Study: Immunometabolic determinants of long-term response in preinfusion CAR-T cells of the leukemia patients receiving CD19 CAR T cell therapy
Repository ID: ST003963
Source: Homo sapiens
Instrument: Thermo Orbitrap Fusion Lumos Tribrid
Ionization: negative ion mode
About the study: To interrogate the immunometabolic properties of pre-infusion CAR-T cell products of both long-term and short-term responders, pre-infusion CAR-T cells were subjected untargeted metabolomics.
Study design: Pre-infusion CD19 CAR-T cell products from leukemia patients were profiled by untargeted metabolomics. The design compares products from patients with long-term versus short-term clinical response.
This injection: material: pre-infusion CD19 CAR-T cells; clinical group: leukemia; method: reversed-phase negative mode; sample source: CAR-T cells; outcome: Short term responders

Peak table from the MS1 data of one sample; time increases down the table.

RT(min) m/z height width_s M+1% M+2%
1.13 131.035 1.1e5 59 - -
1.13 190.864 8.9e4 13 - -
1.13 412.788 8.8e4 6 - -
1.13 395.712 6.1e4 5 - -
1.13 399.754 5.6e4 9 - -
1.14 268.802 1.6e5 6 - -
1.14 337.753 1.4e5 7 - -
1.14 224.840 9.1e4 11 - -
1.14 352.785 9.1e4 6 - -
1.14 450.763 8.7e4 6 - -
1.14 397.709 8.5e4 7 - -
1.14 281.791 8.4e4 10 - -
1.14 210.843 8.4e4 6 - -
1.14 341.747 7.1e4 8 - -
1.14 350.788 6.8e4 6 - -
1.14 472.744 6.5e4 7 - -
1.14 359.735 6.0e4 7 - -
1.14 448.765 5.4e4 7 - -
1.14 421.736 5.4e4 7 - -
1.14 198.192 5.1e4 4 - -
1.15 113.000 2.8e5 12 - -
1.15 266.805 9.9e4 7 - -
1.15 332.800 6.9e4 8 - -
1.15 361.733 6.5e4 7 - -
1.15 365.774 5.6e4 9 - -
1.15 208.846 5.5e4 7 - -
1.15 470.748 5.1e4 5 - -
1.16 339.750 1.5e5 8 - -
1.16 270.799 1.0e5 7 - -
1.16 410.744 7.5e4 6 - -
1.16 390.758 5.6e4 11 - -
1.16 399.706 5.2e4 6 - -
1.16 328.758 5.1e4 3 - -
1.17 195.823 1.8e5 3 - -
1.17 411.655 1.1e5 3 - -
1.17 334.796 9.2e4 8 - -
1.17 338.837 8.3e4 8 - -
1.17 415.649 8.2e4 3 - -
1.17 425.083 7.7e4 3 - -
1.17 279.794 7.7e4 8 - -
1.17 401.751 5.6e4 7 - -
1.18 413.652 1.1e5 3 - -
1.18 539.140 7.0e4 6 - -
1.18 276.836 5.8e4 9 - -
1.19 587.032 1.5e5 5 - -
1.19 197.896 7.7e4 16 - -
1.19 200.967 7.7e4 10 - -
1.20 243.791 1.1e5 21 - -
1.20 498.704 1.1e5 3 - -
1.20 233.861 8.4e4 19 - -
1.20 500.701 7.7e4 3 - -
1.20 617.961 7.2e4 8 - -
1.20 128.010 6.6e4 203 - -
1.21 174.888 2.9e5 20 - -
1.21 186.866 1.7e5 22 - -
1.21 496.707 1.0e5 3 - -
1.21 172.868 8.9e4 29 - -
1.21 254.854 8.7e4 18 - -
1.21 104.954 5.9e4 17 - -
1.22 202.096 3.9e5 9 - -
1.22 241.794 1.7e5 21 - -
1.22 279.768 9.8e4 9 - -
1.22 178.884 5.4e4 7 - -
1.22 380.004 3.2e5 4 - -
1.22 201.682 3.0e5 2 - -
1.22 161.850 3.0e5 30 - -
1.22 442.004 2.4e5 3 - -
1.22 202.472 2.0e5 5 - -
1.22 420.023 1.7e5 4 - -
1.22 808.286 1.0e5 6 - -
1.22 529.056 7.7e4 4 - -
1.22 113.025 6.6e4 31 - -
1.22 614.960 6.3e4 3 - -
1.22 437.963 5.1e4 3 - -
1.23 559.046 4.2e5 3 14 -
1.23 501.952 4.1e5 3 14 88
1.23 555.004 3.2e5 4 13 59
1.23 431.105 2.8e5 3 25 -
1.23 777.162 2.7e5 2 34 61
1.23 493.004 2.6e5 3 - -
1.23 202.052 2.4e5 7 - -
1.23 441.034 2.3e5 3 - -
1.23 201.686 2.0e5 9 - -
1.23 495.001 1.7e5 4 - -
1.23 491.998 1.7e5 4 - -
1.23 617.004 1.6e5 3 - -
1.23 736.139 1.6e5 3 37 -
1.23 839.163 1.6e5 2 - -
1.23 781.204 1.6e5 2 - -
1.23 513.061 1.5e5 4 - -
1.23 517.005 1.5e5 4 - -
1.23 503.033 1.4e5 4 - -
1.23 421.971 1.4e5 3 - -
1.23 505.946 1.4e5 3 - -
1.23 549.958 1.3e5 4 - -
1.23 505.030 1.2e5 3 - -
1.23 308.099 1.2e5 5 - -
1.23 519.027 1.2e5 4 - -
1.23 382.001 1.1e5 3 - -
1.23 399.068 1.0e5 3 - -
